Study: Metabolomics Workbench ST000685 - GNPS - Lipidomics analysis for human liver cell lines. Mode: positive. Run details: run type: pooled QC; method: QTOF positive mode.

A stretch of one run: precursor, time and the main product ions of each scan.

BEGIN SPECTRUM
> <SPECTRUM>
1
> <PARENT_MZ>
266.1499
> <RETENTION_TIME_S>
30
266.151|100
150.026|22
149.025|14
249.150|8
231.141|6
230.132|2
END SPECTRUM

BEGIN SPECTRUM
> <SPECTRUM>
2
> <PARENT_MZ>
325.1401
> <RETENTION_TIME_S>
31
325.141|100
160.901|29
109.043|12
307.224|11
262.102|11
267.065|8
279.124|8
233.077|8
149.092|7
307.185|7
166.952|7
261.172|5
265.076|4
265.141|4
END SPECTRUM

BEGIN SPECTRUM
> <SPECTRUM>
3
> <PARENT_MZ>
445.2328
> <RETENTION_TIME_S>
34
445.234|100
59.062|50
271.208|5
253.194|3
427.277|2
409.307|1
133.100|1
194.116|1
377.265|1
END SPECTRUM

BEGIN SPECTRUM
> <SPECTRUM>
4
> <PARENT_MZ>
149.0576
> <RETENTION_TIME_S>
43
149.059|100
105.034|72
77.040|59
65.040|38
121.028|35
93.034|11
51.025|9
53.041|6
50.019|2
53.051|2
80.026|2
END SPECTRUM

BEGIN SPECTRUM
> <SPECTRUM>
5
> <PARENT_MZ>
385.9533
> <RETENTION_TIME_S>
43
369.183|100
313.121|70
331.132|18
257.056|10
83.049|9
175.015|6
231.077|3
227.048|2
369.288|2
369.218|2
333.267|2
END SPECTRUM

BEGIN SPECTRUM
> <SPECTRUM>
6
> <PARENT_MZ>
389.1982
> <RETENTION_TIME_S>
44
389.200|100
333.137|90
332.134|27
175.015|25
177.019|16
176.018|15
277.073|8
276.071|5
231.079|3
331.133|3
233.083|3
275.066|2
END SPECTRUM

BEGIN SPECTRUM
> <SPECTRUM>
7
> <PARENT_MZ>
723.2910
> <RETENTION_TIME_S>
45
337.105|100
723.292|32
409.176|22
END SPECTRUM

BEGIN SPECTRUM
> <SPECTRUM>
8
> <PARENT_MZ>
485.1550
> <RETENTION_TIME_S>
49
485.161|100
467.372|19
425.142|12
443.155|9
325.087|8
414.340|6
450.364|6
431.348|4
432.315|3
343.098|3
269.032|2
325.109|2
432.354|1
413.337|1
END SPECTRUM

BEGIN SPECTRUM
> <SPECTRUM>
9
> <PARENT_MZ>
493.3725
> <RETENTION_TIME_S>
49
493.377|100
451.164|43
102.127|25
374.243|16
331.130|16
395.103|13
433.155|11
387.193|11
476.311|7
377.089|6
457.366|6
475.380|5
411.182|5
308.197|4
END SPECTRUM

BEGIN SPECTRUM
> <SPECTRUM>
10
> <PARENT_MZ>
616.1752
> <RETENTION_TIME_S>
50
616.179|100
230.248|55
557.167|14
END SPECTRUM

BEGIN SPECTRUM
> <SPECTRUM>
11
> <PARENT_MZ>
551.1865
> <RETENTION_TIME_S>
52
551.190|100
489.194|7
507.198|5
492.178|3
533.384|3
534.394|3
491.320|2
372.132|2
59.062|2
491.020|2
491.236|2
469.189|2
390.135|2
491.197|1
END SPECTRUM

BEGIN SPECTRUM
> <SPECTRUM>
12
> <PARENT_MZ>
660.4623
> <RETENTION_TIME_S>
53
274.272|100
660.459|35
381.096|10
212.239|7
484.344|3
382.109|2
END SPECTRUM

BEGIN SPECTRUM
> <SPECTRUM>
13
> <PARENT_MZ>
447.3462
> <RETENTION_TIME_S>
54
447.344|100
365.136|89
429.336|47
387.191|23
331.128|21
411.326|19
353.186|11
401.339|8
165.030|8
391.142|7
387.323|6
241.063|6
175.015|5
430.203|4
END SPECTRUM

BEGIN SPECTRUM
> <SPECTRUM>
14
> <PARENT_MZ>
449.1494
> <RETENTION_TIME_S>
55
393.087|100
449.150|68
337.024|51
431.353|40
413.343|19
403.359|12
389.342|11
260.992|7
395.331|5
376.265|4
74.098|4
317.249|3
405.379|3
147.118|3
END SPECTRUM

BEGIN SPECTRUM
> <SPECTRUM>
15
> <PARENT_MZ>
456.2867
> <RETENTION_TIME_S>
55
456.284|100
421.330|51
439.344|49
88.112|37
403.323|33
375.327|22
438.349|19
127.074|12
279.232|9
385.313|9
400.159|8
410.271|5
175.145|5
438.982|5
END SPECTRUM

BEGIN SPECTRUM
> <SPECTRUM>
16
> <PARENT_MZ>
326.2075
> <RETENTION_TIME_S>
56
326.208|100
309.225|11
291.131|10
291.231|9
273.217|6
237.148|5
226.181|5
192.139|5
309.165|5
251.001|4
157.102|3
238.155|3
196.083|2
144.065|2
END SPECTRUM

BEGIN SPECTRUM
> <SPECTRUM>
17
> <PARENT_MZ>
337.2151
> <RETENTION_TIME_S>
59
337.215|100
216.948|7
59.063|6
319.265|3
305.208|3
273.320|3
249.178|3
319.188|2
129.055|2
59.073|1
207.135|1
81.070|1
89.112|1
301.213|1
END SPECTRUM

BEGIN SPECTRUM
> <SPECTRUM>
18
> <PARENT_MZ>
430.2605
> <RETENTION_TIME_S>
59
88.113|100
430.261|53
311.294|11
412.320|5
413.216|3
88.083|2
349.235|2
END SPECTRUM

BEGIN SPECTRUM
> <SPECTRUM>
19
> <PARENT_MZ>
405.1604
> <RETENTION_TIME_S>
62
388.194|100
349.096|90
332.134|67
405.159|55
175.016|35
331.135|29
293.033|17
369.277|14
387.285|12
291.218|10
261.110|10
176.020|8
119.088|7
121.063|6
END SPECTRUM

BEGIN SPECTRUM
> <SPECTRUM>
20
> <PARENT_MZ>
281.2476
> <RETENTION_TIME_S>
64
151.028|100
150.026|74
149.023|56
207.091|10
263.241|9
122.030|5
121.027|5
57.072|5
123.033|4
206.091|4
121.101|4
81.072|4
67.054|3
245.226|3
END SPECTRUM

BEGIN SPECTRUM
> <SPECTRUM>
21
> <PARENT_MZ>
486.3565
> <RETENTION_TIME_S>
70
486.355|100
88.112|43
433.370|19
469.387|15
451.376|14
405.364|12
415.355|7
468.372|6
469.344|5
468.397|5
217.090|2
469.353|2
111.090|2
177.166|2
END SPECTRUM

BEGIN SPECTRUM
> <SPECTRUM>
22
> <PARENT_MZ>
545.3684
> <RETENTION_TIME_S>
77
184.074|100
527.334|36
185.076|25
104.107|19
125.000|6
105.110|4
86.097|4
543.591|4
387.194|2
486.260|2
258.110|2
END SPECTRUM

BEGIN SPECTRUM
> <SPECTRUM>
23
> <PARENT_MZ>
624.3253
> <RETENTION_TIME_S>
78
542.323|100
624.326|77
104.107|49
483.249|38
461.205|28
564.307|12
105.110|11
503.189|7
566.324|7
507.251|5
146.982|3
521.219|3
262.080|3
359.256|2
END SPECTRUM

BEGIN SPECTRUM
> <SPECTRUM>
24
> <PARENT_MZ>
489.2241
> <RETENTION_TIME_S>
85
387.194|100
489.227|87
331.130|79
105.071|26
175.014|13
249.110|12
471.349|12
429.153|11
209.113|11
369.167|11
275.070|9
119.048|9
472.348|7
392.345|7
END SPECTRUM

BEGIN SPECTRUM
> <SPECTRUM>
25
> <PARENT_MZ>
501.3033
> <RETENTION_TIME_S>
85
458.238|100
440.226|31
483.387|25
465.374|23
442.279|21
338.278|19
457.228|16
447.364|9
378.274|9
195.004|9
439.231|7
313.269|7
359.292|6
431.313|6
END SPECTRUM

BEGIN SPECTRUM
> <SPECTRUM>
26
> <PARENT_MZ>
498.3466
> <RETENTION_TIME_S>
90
498.349|100
184.073|40
185.076|18
186.077|14
480.338|7
104.107|2
124.999|2
86.097|1
105.110|1
315.281|1
END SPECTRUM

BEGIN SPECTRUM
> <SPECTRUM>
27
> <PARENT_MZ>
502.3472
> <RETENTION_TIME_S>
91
502.351|100
443.276|30
313.275|10
485.349|10
319.284|3
361.275|3
359.209|3
399.250|3
104.106|3
291.232|2
484.286|2
86.096|1
133.085|1
131.007|1
END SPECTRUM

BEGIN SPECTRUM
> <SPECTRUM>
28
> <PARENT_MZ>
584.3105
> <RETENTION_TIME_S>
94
584.312|100
421.230|20
525.237|18
497.344|16
524.333|12
496.341|5
549.453|5
518.325|4
104.107|4
567.456|3
459.252|3
86.099|2
184.073|2
443.275|2
END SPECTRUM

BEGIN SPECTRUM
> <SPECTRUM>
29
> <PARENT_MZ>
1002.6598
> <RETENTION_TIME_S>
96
1002.664|100
991.677|13
496.341|11
992.680|2
518.324|2
510.358|2
478.330|2
999.928|1
184.073|1
104.107|1
754.997|1
910.550|1
999.456|1
924.564|1
END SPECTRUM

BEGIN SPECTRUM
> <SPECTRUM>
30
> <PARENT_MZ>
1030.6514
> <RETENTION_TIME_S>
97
1030.637|100
534.298|17
535.300|16
518.324|5
1013.664|3
475.223|2
459.250|1
476.225|1
927.412|1
104.107|1
600.449|1
END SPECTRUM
